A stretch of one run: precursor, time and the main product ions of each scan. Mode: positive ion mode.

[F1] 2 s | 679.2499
m/z 337.1027 [382] / 338.1057 [67] / 365.1340 [999] / 366.1400 [226]

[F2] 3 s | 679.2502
m/z 243.0963 [37] / 337.1034 [550] / 338.1057 [82] / 365.1328 [999] / 366.1367 [231] / 367.1390 [32]

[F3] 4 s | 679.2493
m/z 337.1017 [588] / 338.1034 [80] / 365.1333 [999] / 366.1357 [220]

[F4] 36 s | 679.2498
m/z 337.1022 [494] / 338.1056 [103] / 365.1343 [999] / 366.1376 [205] / 367.1401 [40]

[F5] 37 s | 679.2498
m/z 337.1016 [593] / 338.1054 [117] / 365.1346 [999] / 366.1371 [140] / 367.1409 [30]

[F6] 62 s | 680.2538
m/z 337.1033 [427] / 338.1040 [101] / 365.1333 [999] / 366.1344 [202]

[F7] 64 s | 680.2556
m/z 337.1029 [499] / 338.1037 [110] / 365.1335 [999] / 366.1385 [190] / 367.1389 [39]

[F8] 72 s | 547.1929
m/z 233.0752 [127] / 234.0823 [55] / 337.1024 [999] / 338.1039 [136] / 339.1088 [64]

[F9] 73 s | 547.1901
m/z 233.0771 [162] / 234.0784 [49] / 337.1023 [999] / 338.1017 [157] / 339.1076 [46]

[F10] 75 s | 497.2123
m/z 191.0144 [41] / 207.0528 [47] / 233.0395 [58] / 250.9605 [40] / 267.0597 [39] / 286.9161 [59] / 311.1857 [44] / 335.6673 [65] / 337.1028 [999] / 337.1429 [53] / 338.1106 [158] / 339.1143 [38] / 344.8801 [46] / 365.1371 [103] / 367.1978 [36] / 373.9135 [41] / 403.2159 [39] / 406.8820 [51] / 449.0074 [49] / 459.1371 [36]

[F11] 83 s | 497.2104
m/z 130.0598 [58] / 136.9167 [60] / 157.0832 [52] / 183.0852 [68] / 185.1178 [72] / 189.0371 [69] / 197.0092 [60] / 205.0346 [70] / 207.0387 [68] / 215.0594 [53] / 248.9573 [67] / 270.0243 [73] / 287.9264 [70] / 295.1962 [51] / 303.1891 [74] / 316.9744 [95] / 326.8069 [52] / 332.9255 [68] / 337.1038 [999] / 338.1046 [162] / 341.0647 [61] / 348.9605 [57] / 355.0256 [86] / 365.1339 [122] / 374.9356 [84] / 375.0345 [76] / 390.0470 [62] / 441.1339 [76]

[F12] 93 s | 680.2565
m/z 337.1015 [407] / 338.1057 [143] / 365.1349 [999] / 366.1373 [239]

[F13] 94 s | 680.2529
m/z 337.1034 [498] / 338.1047 [81] / 365.1333 [999] / 366.1354 [259]

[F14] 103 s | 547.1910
m/z 208.0524 [36] / 233.0739 [120] / 319.2111 [34] / 321.2276 [31] / 337.1024 [999] / 338.1062 [230] / 366.1376 [45]

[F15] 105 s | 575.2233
m/z 167.0685 [61] / 181.0765 [49] / 183.0959 [56] / 215.0036 [46] / 217.0661 [44] / 233.0889 [64] / 243.0954 [46] / 244.1133 [48] / 259.0848 [46] / 260.0104 [52] / 261.1085 [199] / 261.1427 [60] / 262.1153 [60] / 281.3445 [42] / 286.9427 [78] / 292.9279 [75] / 337.1029 [719] / 338.1122 [112] / 361.0204 [59] / 365.1339 [999] / 366.1381 [141] / 396.9043 [44] / 408.7904 [59] / 418.9333 [55] / 497.9948 [65] / 527.2115 [43] / 530.0823 [46] / 554.9242 [54]

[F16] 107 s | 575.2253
m/z 183.0961 [86] / 233.0794 [82] / 243.0979 [44] / 259.0923 [69] / 261.1060 [249] / 262.1110 [56] / 263.0929 [46] / 263.1263 [54] / 267.1535 [53] / 293.2169 [75] / 313.0370 [47] / 337.1046 [451] / 338.1031 [129] / 340.8201 [48] / 365.1341 [999] / 365.1898 [65] / 366.1335 [218] / 367.1379 [83] / 402.1008 [53] / 421.2727 [65] / 423.4196 [72] / 431.0005 [57] / 483.9087 [46] / 487.9932 [73] / 492.9930 [58] / 548.0097 [44]

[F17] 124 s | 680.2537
m/z 337.1017 [437] / 338.1034 [81] / 365.1336 [999] / 366.1344 [296] / 367.1378 [41]

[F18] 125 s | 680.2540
m/z 337.1016 [520] / 338.1046 [135] / 365.1348 [999] / 366.1375 [197]

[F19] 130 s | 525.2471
m/z 176.9131 [46] / 204.9639 [56] / 232.9232 [72] / 282.9663 [55] / 283.0207 [56] / 297.0232 [79] / 307.0038 [84] / 314.8665 [45] / 339.2528 [57] / 347.2612 [47] / 355.0234 [53] / 365.1331 [999] / 366.1356 [215] / 366.1906 [64] / 367.1309 [144] / 392.0312 [51] / 395.0710 [45] / 440.9898 [69] / 457.1797 [65] / 478.9229 [59]

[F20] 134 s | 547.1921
m/z 233.0736 [222] / 337.1017 [999] / 338.1086 [246] / 339.1093 [34] / 340.0657 [31] / 365.1326 [45]

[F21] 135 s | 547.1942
m/z 233.0724 [138] / 337.1028 [999] / 338.1057 [269] / 339.1205 [37]

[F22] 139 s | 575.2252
m/z 217.0703 [54] / 233.0705 [56] / 249.0988 [49] / 252.0697 [45] / 252.9071 [42] / 261.1107 [389] / 300.0647 [53] / 319.0170 [59] / 337.1018 [801] / 338.1081 [207] / 343.0483 [43] / 350.8874 [65] / 361.0274 [77] / 365.1354 [999] / 366.1353 [98] / 378.9707 [54] / 387.1001 [54] / 398.8193 [51] / 404.8298 [65] / 416.9601 [52] / 441.0968 [65] / 475.3130 [90] / 502.8967 [45] / 515.8273 [47] / 536.0802 [54] / 560.7892 [66]

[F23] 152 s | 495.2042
m/z 137.0563 [71] / 177.0582 [63] / 185.0680 [79] / 187.9339 [94] / 193.0440 [80] / 215.0248 [177] / 217.0478 [103] / 234.0805 [85] / 255.0676 [64] / 265.9495 [93] / 271.0214 [61] / 275.9877 [100] / 279.0313 [81] / 312.0757 [60] / 315.1109 [71] / 333.2787 [74] / 334.2065 [64] / 335.2106 [52] / 337.1023 [999] / 338.1020 [245] / 353.1893 [62] / 356.0988 [65] / 381.0131 [97] / 432.7607 [62] / 437.0749 [60] / 460.1353 [67]

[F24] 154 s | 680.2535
m/z 337.1034 [542] / 338.1060 [129] / 365.1346 [999] / 366.1376 [235]

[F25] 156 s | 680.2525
m/z 337.1025 [527] / 338.1078 [155] / 365.1342 [999] / 366.1373 [313] / 367.1408 [46]

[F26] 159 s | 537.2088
m/z 123.0744 [46] / 143.9753 [48] / 164.1022 [43] / 181.0478 [48] / 223.0981 [37] / 224.1058 [42] / 225.1073 [148] / 226.1066 [47] / 233.0746 [51] / 236.9626 [47] / 244.0717 [40] / 251.1205 [38] / 260.0096 [34] / 267.0837 [38] / 302.1092 [33] / 309.1753 [44] / 334.9684 [39] / 337.1023 [999] / 338.1075 [207] / 342.9005 [34] / 350.9746 [57] / 362.0157 [37] / 365.1329 [42] / 373.0587 [37] / 379.0200 [37] / 403.2294 [45] / 439.1285 [33] / 496.0271 [41]

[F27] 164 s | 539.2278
m/z 147.0839 [51] / 150.0563 [42] / 167.0654 [38] / 168.0391 [33] / 178.9959 [60] / 179.0865 [37] / 207.0945 [34] / 225.1075 [345] / 226.1110 [80] / 229.1162 [35] / 302.1247 [32] / 312.9854 [37] / 327.0052 [34] / 337.1043 [999] / 338.1062 [256] / 365.1310 [52] / 376.9949 [31] / 388.8881 [34] / 422.1942 [37] / 439.1481 [42] / 441.0830 [31] / 523.2651 [30] / 536.1859 [31]

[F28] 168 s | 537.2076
m/z 223.0914 [66] / 225.1056 [171] / 337.1024 [999] / 338.1058 [210]

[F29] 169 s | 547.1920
m/z 126.0501 [33] / 177.0507 [31] / 185.0763 [45] / 233.0770 [164] / 311.1453 [35] / 311.9568 [32] / 337.1007 [999] / 338.1050 [229] / 379.1186 [32] / 399.0683 [34] / 416.0745 [34]

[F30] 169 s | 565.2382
m/z 130.0449 [36] / 203.1142 [31] / 223.1050 [43] / 233.1153 [33] / 241.2121 [37] / 251.0858 [40] / 251.1212 [699] / 252.1307 [35] / 253.1012 [32] / 261.0995 [38] / 265.9448 [31] / 270.1026 [41] / 289.1084 [32] / 290.0838 [32] / 292.0074 [36] / 296.0190 [39] / 299.0090 [37] / 309.3085 [38] / 337.0988 [215] / 338.0036 [34] / 338.1022 [31] / 341.2438 [31] / 361.1193 [31] / 365.1317 [999] / 366.1340 [184] / 509.0570 [37]

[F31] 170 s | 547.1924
m/z 159.0271 [33] / 225.1062 [38] / 233.0778 [111] / 283.1455 [39] / 284.1219 [32] / 337.1017 [999] / 338.1054 [260] / 339.1048 [36]

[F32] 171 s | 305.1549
m/z 96.9884 [72] / 110.0699 [68] / 127.0298 [78] / 127.0712 [74] / 131.0438 [105] / 131.0646 [88] / 136.9660 [71] / 137.0547 [167] / 144.9779 [145] / 147.0404 [89] / 165.0025 [69] / 165.0376 [143] / 167.9997 [74] / 168.0534 [68] / 173.0630 [89] / 179.0177 [71] / 194.0451 [68] / 199.0400 [69] / 207.0490 [71] / 208.0551 [89] / 210.9022 [91] / 215.0637 [84] / 217.0496 [69] / 260.0490 [110] / 270.8006 [75] / 293.1618 [92] / 303.0992 [78] / 305.1525 [999]

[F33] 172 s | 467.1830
m/z 100.9879 [87] / 112.0712 [83] / 153.0475 [77] / 191.0653 [93] / 199.0432 [92] / 215.0269 [83] / 216.9941 [79] / 223.1133 [81] / 225.1077 [110] / 242.0782 [101] / 243.9145 [78] / 249.0645 [76] / 267.1077 [107] / 275.1073 [77] / 287.1335 [174] / 297.1507 [125] / 297.9902 [98] / 323.1343 [87] / 347.1326 [94] / 349.0296 [110] / 349.1224 [91] / 351.7755 [77] / 354.0150 [86] / 355.0966 [80] / 365.1841 [78] / 381.1094 [81] / 437.1514 [118] / 467.1860 [999]

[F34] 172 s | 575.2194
m/z 211.0649 [64] / 215.1237 [64] / 217.0824 [64] / 227.0844 [95] / 229.0754 [73] / 233.0713 [77] / 235.1002 [129] / 237.0597 [78] / 261.1051 [340] / 266.1546 [79] / 283.1635 [70] / 285.0674 [107] / 309.1057 [69] / 321.1270 [81] / 337.1032 [792] / 338.1053 [147] / 339.0857 [85] / 365.1330 [999] / 366.1397 [148] / 367.1075 [64] / 367.1949 [74] / 369.1850 [86] / 407.2047 [66] / 414.1715 [100] / 425.1493 [70] / 484.1285 [74] / 505.1532 [95] / 575.2155 [112]

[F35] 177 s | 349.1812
m/z 86.9508 [86] / 91.0524 [94] / 95.0144 [84] / 106.0618 [174] / 110.0317 [194] / 111.0357 [80] / 114.0325 [285] / 118.0617 [99] / 122.0094 [73] / 125.0546 [586] / 137.0384 [84] / 139.0337 [153] / 146.0528 [72] / 150.0358 [70] / 153.0519 [934] / 154.0583 [757] / 155.0602 [96] / 165.0668 [81] / 167.0667 [99] / 171.0577 [101] / 174.0490 [116] / 181.0657 [71] / 185.0760 [999] / 186.0793 [130] / 206.0658 [71] / 215.0226 [87] / 216.0770 [74] / 349.1815 [650]

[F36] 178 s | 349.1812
m/z 103.9756 [35] / 106.0609 [112] / 109.0262 [39] / 110.0321 [116] / 111.0406 [90] / 123.0018 [32] / 123.0391 [35] / 125.0552 [709] / 126.0587 [32] / 127.0332 [52] / 134.0334 [35] / 135.0767 [52] / 139.0323 [174] / 141.0648 [35] / 146.0520 [33] / 153.0510 [999] / 154.0588 [801] / 154.1416 [32] / 155.0597 [67] / 170.0525 [90] / 171.0580 [43] / 174.0595 [32] / 182.0916 [33] / 185.0764 [858] / 186.0813 [137] / 187.0799 [34] / 205.0288 [31] / 349.1787 [250]

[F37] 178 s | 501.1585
m/z 105.0276 [75] / 121.0701 [57] / 129.0562 [66] / 137.0577 [346] / 138.0613 [104] / 177.0378 [63] / 181.0854 [58] / 185.0775 [98] / 190.9519 [70] / 193.1430 [54] / 195.0197 [53] / 195.0839 [54] / 216.1072 [62] / 219.0778 [51] / 222.1197 [59] / 227.0503 [63] / 227.1219 [71] / 236.0658 [52] / 243.1049 [59] / 251.1230 [55] / 253.0815 [50] / 264.0793 [53] / 283.1511 [63] / 311.1883 [58] / 317.0919 [107] / 379.0824 [67] / 486.1422 [52] / 501.1570 [999]

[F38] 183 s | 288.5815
m/z 105.0309 [129] / 123.0397 [251] / 128.0522 [94] / 131.0436 [155] / 139.0338 [999] / 141.9855 [88] / 147.0405 [432] / 151.0688 [82] / 163.1114 [102] / 169.0455 [147] / 184.9958 [86] / 185.0758 [114] / 189.0453 [88] / 197.0414 [113] / 201.0178 [101] / 207.0566 [142] / 209.0132 [140] / 215.0553 [81] / 215.1083 [144] / 219.0237 [95] / 219.0464 [120] / 227.0811 [136] / 244.0742 [88] / 249.0258 [95] / 261.0229 [107] / 261.0666 [113] / 267.0163 [91] / 286.2021 [81]

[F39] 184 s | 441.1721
m/z 91.0505 [74] / 105.0277 [59] / 135.0782 [59] / 144.0512 [129] / 158.9838 [60] / 165.0860 [58] / 191.0626 [88] / 198.0018 [60] / 201.0797 [68] / 204.0701 [70] / 205.0688 [77] / 213.1086 [62] / 233.0438 [65] / 233.0721 [155] / 233.0990 [70] / 241.1330 [100] / 243.1029 [98] / 251.0786 [70] / 253.1309 [64] / 269.0318 [67] / 270.0691 [55] / 284.0883 [77] / 319.0994 [65] / 321.2506 [57] / 349.2233 [57] / 438.2370 [127] / 439.2591 [72] / 441.1721 [999]

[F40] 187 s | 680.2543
m/z 337.1031 [519] / 338.1038 [100] / 365.1334 [999] / 366.1362 [184] / 367.1380 [41]

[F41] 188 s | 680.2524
m/z 337.1016 [483] / 338.1036 [89] / 365.1342 [999] / 366.1353 [225] / 367.1389 [41]

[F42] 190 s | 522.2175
m/z 89.0551 [110] / 103.0348 [143] / 127.0371 [167] / 145.0513 [102] / 149.0543 [98] / 153.0657 [100] / 189.0860 [105] / 211.0712 [105] / 219.0232 [103] / 261.1051 [105] / 263.0913 [151] / 265.1338 [105] / 267.1212 [155] / 274.1996 [115] / 279.1216 [165] / 281.1426 [180] / 283.1501 [344] / 290.0396 [96] / 293.1339 [104] / 295.0152 [97] / 297.0874 [99] / 309.1309 [100] / 325.0175 [123] / 337.1039 [999] / 338.1084 [160] / 338.9655 [97] / 355.1010 [103] / 365.1337 [137]

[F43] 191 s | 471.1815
m/z 106.0311 [68] / 132.0565 [88] / 133.0576 [78] / 163.0754 [75] / 179.1151 [58] / 185.0367 [111] / 201.0352 [78] / 203.0367 [99] / 207.0630 [67] / 213.0455 [66] / 220.0604 [68] / 226.0745 [62] / 228.0555 [68] / 230.0816 [64] / 234.0896 [362] / 235.0853 [66] / 252.0864 [106] / 259.0756 [74] / 261.0660 [74] / 283.1184 [58] / 284.1506 [83] / 285.0564 [60] / 315.1302 [60] / 395.2218 [66] / 425.1464 [56] / 435.2119 [58] / 441.1740 [62] / 471.1823 [999]

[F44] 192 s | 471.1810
m/z 113.0160 [136] / 123.0496 [67] / 144.0999 [72] / 154.0716 [64] / 155.0620 [71] / 179.0327 [77] / 181.0504 [76] / 189.0517 [73] / 207.0622 [66] / 209.0895 [65] / 228.1276 [67] / 234.0848 [364] / 242.1299 [71] / 259.0716 [66] / 261.1058 [65] / 265.1377 [137] / 267.0516 [85] / 267.1703 [63] / 274.0586 [72] / 277.1210 [98] / 281.0664 [64] / 283.1441 [64] / 330.9781 [64] / 349.1375 [92] / 440.1617 [157] / 441.1747 [132] / 469.1694 [83] / 471.1835 [999]

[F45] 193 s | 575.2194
m/z 99.0750 [84] / 142.9332 [65] / 143.0788 [66] / 149.0543 [139] / 167.1013 [68] / 180.1082 [68] / 181.0388 [63] / 183.0575 [89] / 197.0391 [93] / 233.0743 [120] / 236.1089 [71] / 245.1304 [94] / 254.1321 [66] / 259.1210 [80] / 261.1075 [145] / 281.1028 [100] / 285.1056 [69] / 305.0909 [112] / 325.0945 [97] / 328.1247 [68] / 332.1159 [64] / 337.1072 [633] / 338.1048 [289] / 359.2695 [76] / 365.1333 [999] / 365.2530 [70] / 366.1374 [248] / 453.1711 [66]

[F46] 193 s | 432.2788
m/z 79.0488 [97] / 87.0406 [102] / 89.0551 [742] / 98.9712 [93] / 125.0534 [140] / 133.0826 [999] / 148.9888 [91] / 149.0564 [182] / 153.0894 [110] / 161.0584 [101] / 169.0446 [94] / 181.0445 [209] / 191.0374 [109] / 201.0913 [91] / 209.0404 [106] / 215.0231 [127] / 217.0861 [94] / 223.0152 [118] / 244.0885 [89] / 245.0314 [116] / 253.1033 [104] / 254.1663 [91] / 255.0675 [91] / 261.0708 [121] / 261.1020 [89] / 278.0994 [130] / 340.1359 [100] / 401.0950 [100]

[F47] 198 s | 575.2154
m/z 111.0418 [89] / 125.1106 [88] / 137.0588 [104] / 147.0373 [127] / 147.0721 [75] / 149.0584 [138] / 176.0070 [107] / 179.0647 [179] / 181.0471 [999] / 199.0527 [196] / 207.0931 [100] / 233.0724 [128] / 239.0529 [81] / 261.1049 [337] / 262.1134 [99] / 265.1388 [90] / 286.0755 [79] / 291.1873 [71] / 325.0909 [94] / 337.1016 [818] / 338.0999 [101] / 365.0838 [79] / 365.1348 [912] / 366.1347 [125] / 366.1621 [107] / 377.9961 [74] / 463.1439 [79] / 508.9556 [73]

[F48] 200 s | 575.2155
m/z 149.0562 [88] / 160.0448 [66] / 179.0222 [55] / 181.0451 [63] / 181.0854 [98] / 202.0426 [60] / 205.0817 [56] / 207.0927 [54] / 252.1437 [50] / 254.1111 [53] / 261.1030 [139] / 263.1234 [78] / 265.1447 [162] / 271.0509 [60] / 304.1176 [55] / 309.0949 [55] / 315.6776 [64] / 329.1508 [63] / 330.0830 [56] / 337.1024 [641] / 341.1091 [56] / 343.1023 [52] / 344.1123 [62] / 360.3326 [50] / 365.1339 [999] / 366.1329 [223] / 415.1404 [53] / 415.2162 [52]

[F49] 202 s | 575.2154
m/z 83.0816 [64] / 123.0814 [65] / 133.0834 [66] / 151.0376 [106] / 178.0824 [70] / 181.0479 [102] / 213.9847 [76] / 233.0732 [88] / 249.1095 [185] / 261.1006 [96] / 275.0506 [74] / 291.1159 [71] / 296.0926 [74] / 301.0892 [68] / 307.1075 [77] / 323.1451 [67] / 337.1020 [999] / 338.1060 [154] / 342.0952 [67] / 342.9620 [71] / 348.0747 [78] / 356.1091 [65] / 365.1334 [794] / 366.1310 [150] / 369.1354 [79] / 383.1896 [74] / 387.1126 [91] / 464.1088 [68]

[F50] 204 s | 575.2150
m/z 149.0563 [241] / 155.0187 [77] / 167.0629 [123] / 181.0446 [119] / 187.0696 [79] / 199.0448 [82] / 231.0828 [85] / 233.0767 [273] / 243.0972 [99] / 249.1051 [133] / 256.1239 [75] / 261.1112 [231] / 265.1476 [154] / 274.0869 [73] / 281.1264 [89] / 301.1092 [78] / 313.0847 [82] / 335.0252 [77] / 337.1024 [951] / 338.1150 [129] / 339.1086 [92] / 340.0492 [79] / 357.0807 [91] / 365.1347 [999] / 366.1432 [180] / 366.1901 [93] / 573.1889 [92] / 573.2483 [92]

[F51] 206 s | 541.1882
m/z 95.0469 [83] / 151.0344 [180] / 167.0307 [68] / 181.0450 [188] / 185.0372 [87] / 189.0893 [84] / 219.0980 [181] / 234.0830 [148] / 249.1083 [112] / 251.1281 [87] / 267.0767 [68] / 279.1196 [60] / 281.1223 [89] / 287.1245 [95] / 295.1144 [85] / 311.1164 [88] / 329.0796 [376] / 331.0887 [70] / 337.1022 [234] / 339.1190 [71] / 341.1489 [66] / 365.1290 [184] / 383.1265 [94] / 397.1432 [70] / 479.1906 [139] / 481.1731 [105] / 539.2654 [156] / 541.1855 [999]

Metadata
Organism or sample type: Homo sapiens
Acquired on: maXis
Study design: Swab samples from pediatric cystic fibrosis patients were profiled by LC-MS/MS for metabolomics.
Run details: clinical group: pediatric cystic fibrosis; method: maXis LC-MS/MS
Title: Pediatric CF samples
